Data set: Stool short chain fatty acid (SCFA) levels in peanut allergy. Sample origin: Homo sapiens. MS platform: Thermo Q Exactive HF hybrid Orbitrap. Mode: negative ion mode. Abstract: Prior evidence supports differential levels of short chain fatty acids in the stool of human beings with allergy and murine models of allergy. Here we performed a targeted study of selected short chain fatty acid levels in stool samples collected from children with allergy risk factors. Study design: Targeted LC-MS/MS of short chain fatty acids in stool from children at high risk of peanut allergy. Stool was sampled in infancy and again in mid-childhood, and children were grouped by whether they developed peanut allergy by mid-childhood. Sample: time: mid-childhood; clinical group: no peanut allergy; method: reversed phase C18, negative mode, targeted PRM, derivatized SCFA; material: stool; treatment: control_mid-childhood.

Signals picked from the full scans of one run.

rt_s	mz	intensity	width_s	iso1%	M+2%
522	283.9470	5.1e3	5	-	-
522	259.0137	4.9e3	4	-	-
522	316.8970	4.8e3	6	-	-
522	347.0726	9.7e3	14	-	-
522	280.0885	5.8e3	13	-	-
522	345.8643	5.1e3	17	-	-
522	384.8848	4.9e3	2	-	-
522	447.2216	1.1e4	13	-	-
522	241.1323	9.9e3	3	-	-
523	174.9961	1.2e4	5	-	-
523	257.8192	9.7e3	58	-	-
523	235.9898	8.6e3	5	-	-
523	342.1463	8.5e3	11	-	-
523	181.0154	6.9e3	5	-	-
523	269.1396	6.2e3	15	-	-
523	162.8382	5.6e3	27	-	-
523	259.9094	5.5e3	7	-	-
523	181.9312	4.8e3	5	-	-
523	167.8359	2.1e4	54	-	-
523	170.9846	9.8e3	58	-	-
523	409.1306	6.2e3	8	-	-
523	360.8581	6.0e3	17	-	-
523	439.1411	5.9e3	3	-	-
524	196.8942	5.4e3	4	-	-
524	222.9059	5.0e3	3	-	-
524	402.8990	5.7e3	18	-	-
524	351.9011	5.1e3	21	-	-
524	196.9213	1.0e4	60	-	-
524	373.1505	9.7e3	7	-	-
524	433.8369	5.5e3	15	-	-
524	283.1011	5.2e3	6	-	-
525	166.9258	7.2e3	47	-	-
525	198.0927	1.2e4	3	-	-
525	159.8930	5.4e3	45	-	-
525	168.9194	4.9e3	16	-	-
526	170.8325	7.0e3	56	-	-
526	188.8870	5.8e3	3	-	-
526	168.0294	5.2e3	6	-	-
527	252.8834	5.2e3	8	-	-
527	247.0742	8.5e3	17	-	-
527	234.9340	4.9e3	6	-	-
527	420.8415	1.3e4	59	-	-
527	356.1116	6.7e3	2	-	-
527	187.8729	5.4e3	19	-	-
527	280.0939	5.7e3	3	-	-
527	388.8787	5.6e3	5	-	-
528	425.1620	8.8e3	7	-	-
528	417.9254	6.1e3	34	-	-
528	391.8971	7.4e3	58	-	-
528	181.0862	5.3e3	14	-	-
529	258.1064	7.0e3	14	-	-
529	179.9020	5.3e3	16	-	-
529	265.1480	1.6e4	55	-	-
529	171.8312	6.0e3	8	-	-
529	359.1707	5.9e3	8	-	-
529	236.0674	4.9e3	2	-	-
529	377.8672	5.4e3	16	-	-
530	174.9963	1.2e4	6	-	-
530	181.0155	7.4e3	6	-	-
530	411.8550	5.0e3	8	-	-
530	373.1747	1.1e4	2	-	-
530	267.8730	1.4e4	3	-	-
530	305.1872	1.4e4	3	-	-
530	363.7740	9.5e3	3	-	-
530	468.8969	7.3e3	6	-	-
530	273.1345	6.1e3	22	-	-
530	365.7713	5.8e3	2	-	-
530	327.8594	4.8e3	8	-	-
531	322.8932	6.4e3	24	-	-
531	447.1439	5.5e3	10	-	-
531	356.1621	4.8e3	5	-	-
531	361.7762	7.5e3	2	-	-
531	271.1553	6.7e3	8	-	-
531	387.8759	6.1e3	39	-	-
531	196.8943	6.1e3	3	-	-
531	236.8872	5.0e3	7	-	-
532	210.9367	6.6e3	44	-	-
532	416.2294	6.1e3	3	-	-
532	345.1708	5.6e3	3	-	-
532	430.9285	5.3e3	12	-	-
532	424.8182	4.8e3	3	-	-
532	328.1307	8.6e3	6	-	-
532	367.9068	5.4e3	4	-	-
532	444.8913	5.4e3	12	-	-
532	432.8654	4.9e3	14	-	-
532	315.8333	5.3e3	2	-	-
533	307.1188	5.5e3	2	-	-
533	255.0333	5.3e3	11	-	-
533	257.1395	1.5e4	7	-	-
533	227.1285	8.2e3	10	-	-
533	349.1094	6.2e3	5	-	-
533	468.8970	5.2e3	6	-	-
533	425.1256	8.2e3	7	-	-
533	472.1589	7.6e3	2	-	-
533	377.8440	5.0e3	8	-	-
534	318.9523	5.0e3	6	-	-
534	174.9153	9.5e3	2	-	-
534	225.9153	6.7e3	52	-	-
534	162.9116	6.4e3	29	-	-
535	235.9894	8.8e3	4	-	-
535	234.1579	6.3e3	53	-	-
535	387.1148	5.6e3	15	-	-
535	171.8310	5.5e3	4	-	-
535	191.0708	5.1e3	5	-	-
535	390.9017	5.1e3	25	-	-
535	269.0855	6.3e3	9	-	-
536	390.1288	6.1e3	2	-	-
536	344.1248	6.4e3	8	-	-
536	259.9094	5.1e3	6	-	-
536	351.9010	5.1e3	4	-	-
536	389.8917	4.8e3	5	-	-
536	381.1356	1.4e4	6	-	-
536	159.1017	1.4e4	16	-	-
536	180.0295	7.4e3	18	-	-
536	224.8827	5.1e3	12	-	-
537	429.8598	1.0e4	60	-	-
537	173.1176	7.1e3	34	-	-
537	290.9033	5.3e3	7	-	-
537	277.9065	5.0e3	5	-	-
537	207.0506	5.8e3	11	-	-
537	218.9340	6.6e3	37	-	-
537	315.1443	6.4e3	9	-	-
537	239.1287	6.2e3	28	-	-
537	232.7637	5.9e3	14	-	-
537	344.1620	4.8e3	7	-	-
537	219.9229	9.3e3	3	-	-
537	439.1411	6.6e3	18	-	-
537	343.8938	5.6e3	3	-	-
538	498.0128	9.8e3	3	-	-
538	402.1187	7.3e3	3	-	-
538	237.8974	7.3e3	55	-	-
538	231.0873	5.7e3	3	-	-
538	377.2184	5.2e3	10	-	-
538	230.7661	5.0e3	3	-	-
538	430.8611	5.7e3	2	-	-
538	233.9465	9.0e3	59	-	-
538	168.0294	4.9e3	5	-	-
539	372.1570	1.2e4	12	-	-
539	371.1173	9.5e3	4	-	-
539	425.1621	8.9e3	6	-	-
539	432.8655	5.6e3	14	-	-
539	342.8730	5.4e3	4	-	-
539	313.1118	1.6e4	5	-	-
539	358.1778	1.5e4	7	-	-
539	174.9957	1.1e4	3	-	-
539	235.9905	8.4e3	5	-	-
539	171.8313	7.4e3	6	-	-
539	359.1706	6.2e3	6	-	-
539	274.8858	5.1e3	4	-	-
539	305.0985	8.6e3	5	-	-
540	417.9253	5.4e3	14	-	-
540	386.8626	6.2e3	40	-	-
541	243.9560	6.0e3	27	-	-
541	314.1689	5.0e3	7	-	-
541	204.9662	4.9e3	9	-	-
541	174.9142	1.3e4	7	-	-
541	235.8615	9.2e3	8	-	-
541	468.8969	6.5e3	14	-	-
541	461.1597	5.3e3	8	-	-
541	266.9101	5.3e3	16	-	-
541	210.9495	5.1e3	13	-	-
541	392.8699	4.9e3	29	-	-
541	265.9107	1.7e4	59	-	-
541	294.9854	8.4e3	58	-	-
541	259.1551	7.6e3	7	-	-
541	263.8894	7.5e3	26	-	-
541	180.9293	7.4e3	15	-	-
541	388.8787	6.4e3	19	-	-
541	273.9235	4.9e3	19	-	-
542	286.9699	5.9e3	19	-	-
542	380.1598	4.9e3	12	-	-
542	323.9094	1.2e4	59	-	-
542	171.8308	5.6e3	4	-	-
542	447.1439	5.1e3	17	-	-
542	268.0762	2.1e4	3	-	-
542	201.9056	1.5e4	61	-	-
542	174.9963	1.1e4	5	-	-
542	235.9901	8.7e3	5	-	-
542	181.0156	7.0e3	5	-	-
542	315.8334	5.0e3	10	-	-
543	255.0332	4.9e3	8	-	-
543	325.1481	4.9e3	5	-	-
543	159.8930	4.9e3	8	-	-
544	163.8965	2.2e4	59	-	-
544	497.2316	6.2e3	2	-	-
544	160.9346	1.1e4	57	-	-
544	329.8386	1.0e4	51	-	-
544	153.9323	4.9e3	7	-	-
544	160.9819	4.8e3	9	-	-
544	409.1305	1.3e4	5	-	-
544	179.9020	5.1e3	13	-	-
544	345.8643	4.9e3	8	-	-
545	311.0961	2.3e4	6	-	-
545	187.8730	5.4e3	12	-	-
545	268.8685	5.2e3	23	-	-
545	394.1753	5.0e3	8	-	-
545	253.9035	5.2e3	8	-	-
545	229.9370	4.8e3	4	-	-
546	151.0391	1.7e4	17	-	-
546	356.1621	5.8e3	11	-	-
546	315.1444	5.1e3	3	-	-
546	328.1308	4.8e3	2	-	-
547	359.1707	5.5e3	8	-	-
547	369.1380	5.0e3	4	-	-
547	174.9964	1.2e4	6	-	-
547	385.9392	5.6e3	13	-	-
547	425.1620	1.1e4	5	-	-
547	390.8748	9.4e3	9	-	-
547	171.8313	6.5e3	3	-	-
547	345.9018	5.5e3	21	-	-
547	290.9034	5.7e3	7	-	-
547	274.8859	5.1e3	4	-	-
548	261.8924	8.0e3	58	-	-
548	182.8993	1.6e4	61	-	-
548	174.9147	1.0e4	2	-	-
548	189.9205	9.6e3	59	-	-
548	307.1501	6.8e3	2	-	-
548	254.9056	6.0e3	19	-	-
548	321.9427	5.4e3	4	-	-
548	256.8463	4.8e3	9	-	-
548	344.0491	9.4e3	2	-	-
548	246.1576	9.0e3	3	-	-
548	166.9258	6.3e3	7	-	-
548	291.1662	6.0e3	2	-	-
548	267.8870	5.2e3	3	-	-
549	442.1484	1.6e4	2	-	-
549	342.0513	1.2e4	3	-	-
549	235.9905	9.0e3	6	-	-
549	187.9412	8.2e3	28	-	-
549	344.9791	7.4e3	9	-	-
549	379.9221	7.4e3	58	-	-
550	341.1066	5.7e3	6	-	-
550	351.9010	5.1e3	13	-	-
550	261.8510	2.0e4	60	-	-
550	185.9154	1.3e4	60	-	-
550	243.1478	8.4e3	3	-	-
550	234.7613	7.6e3	6	-	-
550	389.8918	6.2e3	14	-	-
550	159.8930	5.7e3	2	-	-
550	160.8918	5.0e3	5	-	-
550	360.8580	5.6e3	23	-	-
550	376.9040	1.1e4	56	-	-
550	315.1442	7.2e3	5	-	-
551	352.8538	2.7e4	60	-	-
551	264.9094	4.8e3	11	-	-
551	473.0961	1.3e4	3	-	-
551	443.0962	5.8e3	2	-	-
551	257.1395	5.4e3	6	-	-
552	461.1431	2.6e4	3	25	-
552	437.1193	1.9e4	3	-	-
552	181.9369	6.2e3	6	-	-
552	417.9253	5.8e3	5	-	-
552	204.9562	5.7e3	9	-	-
552	286.9123	5.2e3	4	-	-
552	174.9143	1.2e4	6	-	-
552	339.1272	1.2e4	14	-	-
552	309.8566	8.2e3	33	-	-
553	413.1221	8.5e3	5	-	-
553	373.1500	6.0e3	3	-	-
553	317.8921	5.7e3	2	-	-
553	201.9318	5.2e3	5	-	-
553	237.1009	2.1e4	3	-	-
553	282.1096	1.6e4	3	-	-
553	334.9926	1.5e4	3	-	-
553	304.0916	1.1e4	3	-	-
553	285.1167	1.1e4	4	-	-
553	235.8622	9.2e3	7	-	-
553	212.9105	8.9e3	21	-	-
553	356.9242	7.2e3	33	-	-
553	310.8623	5.7e3	27	-	-
553	355.1223	2.3e4	8	-	-
553	230.7661	8.6e3	6	-	-
553	327.1637	8.0e3	18	-	-
553	282.9536	6.3e3	12	-	-
553	433.8369	5.4e3	14	-	-
554	320.8910	1.7e4	60	-	-
554	341.1793	1.4e4	36	-	-
554	411.8551	6.0e3	18	-	-
554	230.8997	1.2e4	60	-	-
554	152.0343	8.3e3	5	-	-
555	372.0225	2.2e4	2	-	-
555	436.8773	1.7e4	61	-	-
555	345.0519	1.7e4	2	-	-
555	232.7638	1.7e4	4	-	-
555	312.1359	1.6e4	6	-	-
555	393.1721	2.1e4	41	-	-
556	246.8863	2.8e4	61	-	-
556	292.1632	2.7e4	3	-	-
556	396.8913	2.2e4	22	-	-
557	245.6888	2.6e4	2	-	-
557	327.0847	2.4e4	4	-	-
557	283.2188	2.4e4	4	-	-
557	388.0876	2.4e4	3	-	-
557	375.1187	2.2e4	4	-	-
557	354.0785	2.1e4	4	-	-
557	360.1571	2.7e4	5	-	-
557	228.9601	1.7e4	6	-	-
557	298.9434	1.6e4	14	-	-
558	448.0418	2.7e4	5	-	-
558	215.1285	2.0e4	8	-	-
558	228.9026	2.0e4	1	-	-
558	401.9257	1.9e4	14	-	-
558	159.9810	1.2e4	3	-	-
559	281.0520	2.6e4	1	-	-
559	278.1183	1.8e4	2	-	-
559	200.9327	1.3e4	12	-	-
559	442.8941	1.9e4	2	-	-
559	151.0391	1.2e4	6	-	-
559	232.7637	1.4e4	5	-	-
559	188.9069	1.1e4	2	-	-
559	150.9459	8.4e3	12	-	-
559	385.0906	1.4e4	2	-	-
559	170.9846	1.2e4	12	-	-
559	199.9357	1.1e4	12	-	-
560	241.8920	1.9e4	14	-	-
560	297.1166	1.2e4	2	-	-
560	229.1079	9.5e3	11	-	-
560	325.1116	1.7e4	5	-	-
560	197.9396	1.6e4	13	-	-
560	433.8711	1.5e4	13	-	-
560	322.8869	1.3e4	12	-	-
560	341.1606	1.3e4	6	-	-
560	294.9853	1.1e4	11	-	-
560	350.0971	8.6e3	2	-	-
560	163.9405	8.4e3	12	-	-
560	275.0813	7.3e3	3	-	-
560	174.0013	6.2e3	11	-	-
560	178.8147	2.0e4	12	-	-
560	304.0916	2.0e4	3	-	-
560	299.9191	1.9e4	12	-	-
560	266.9239	1.8e4	12	-	-
560	199.8990	1.1e4	12	-	-
560	154.9178	1.0e4	9	-	-
560	279.9547	9.9e3	9	-	-
560	339.1272	9.8e3	11	-	-
560	230.7661	8.7e3	9	-	-
560	399.9201	8.2e3	10	-	-
560	438.8742	7.7e3	11	-	-
560	338.0295	6.6e3	2	-	-
560	228.9938	6.4e3	2	-	-
560	237.1010	2.7e4	3	-	-
560	299.1489	1.6e4	12	-	-
560	300.1032	1.4e4	3	-	-
560	286.9082	9.4e3	10	-	-
560	403.8786	8.3e3	11	-	-
560	212.9104	8.1e3	11	-	-
560	322.8929	7.2e3	2	-	-
560	383.1115	6.3e3	3	-	-
560	254.7492	6.3e3	2	-	-
560	337.8891	5.7e3	9	-	-
560	335.8964	5.3e3	2	-	-
561	433.0940	6.8e3	2	-	-
561	284.9247	6.5e3	10	-	-
561	354.0401	5.5e3	2	-	-
561	220.9126	1.5e4	11	-	-
561	182.8993	1.2e4	12	-	-
561	449.0142	9.3e3	2	-	-
561	329.1430	8.1e3	10	-	-
561	353.1430	7.0e3	11	-	-
561	265.0307	6.9e3	9	-	-
561	336.9903	6.0e3	2	-	-
561	277.9065	5.8e3	4	-	-
561	181.9369	4.8e3	5	-	-
561	248.9185	1.4e4	12	-	-
561	224.9989	1.3e4	12	-	-
561	429.8597	1.0e4	12	-	-
561	386.8626	8.1e3	10	-	-
561	361.2024	7.6e3	3	-	-
561	309.8565	7.4e3	10	-	-
561	234.7613	7.3e3	7	-	-
561	214.1071	6.2e3	10	-	-
561	229.1444	5.7e3	2	-	-
561	417.9253	4.9e3	2	-	-
561	437.8486	4.8e3	2	-	-
562	315.1239	2.6e4	4	-	-
562	205.8392	2.6e4	11	-	-
562	334.9926	2.3e4	3	-	-
562	261.8509	2.3e4	13	-	-
562	226.1527	1.6e4	7	-	-
562	248.8997	9.6e3	9	-	-
562	202.9178	6.0e3	6	-	-
562	381.0268	5.6e3	4	-	-
562	179.9355	2.3e4	12	-	-
562	293.8849	1.3e4	11	-	-
562	230.8997	1.2e4	12	-	-
562	297.9008	1.0e4	11	-	-
562	309.8797	9.5e3	10	-	-
562	273.9184	9.3e3	10	-	-
562	333.8984	9.2e3	11	-	-
562	411.8549	6.3e3	10	-	-
562	234.1580	5.9e3	3	-	-
562	433.1281	5.9e3	10	-	-
562	182.9879	5.4e3	10	-	-
562	320.8711	5.2e3	2	-	-
562	180.8119	5.2e3	6	-	-
562	334.0029	5.1e3	2	-	-
562	215.8681	2.7e4	12	-	-
562	207.8363	2.6e4	11	-	-
562	349.9376	2.3e4	13	-	-
562	308.1254	1.7e4	3	-	-
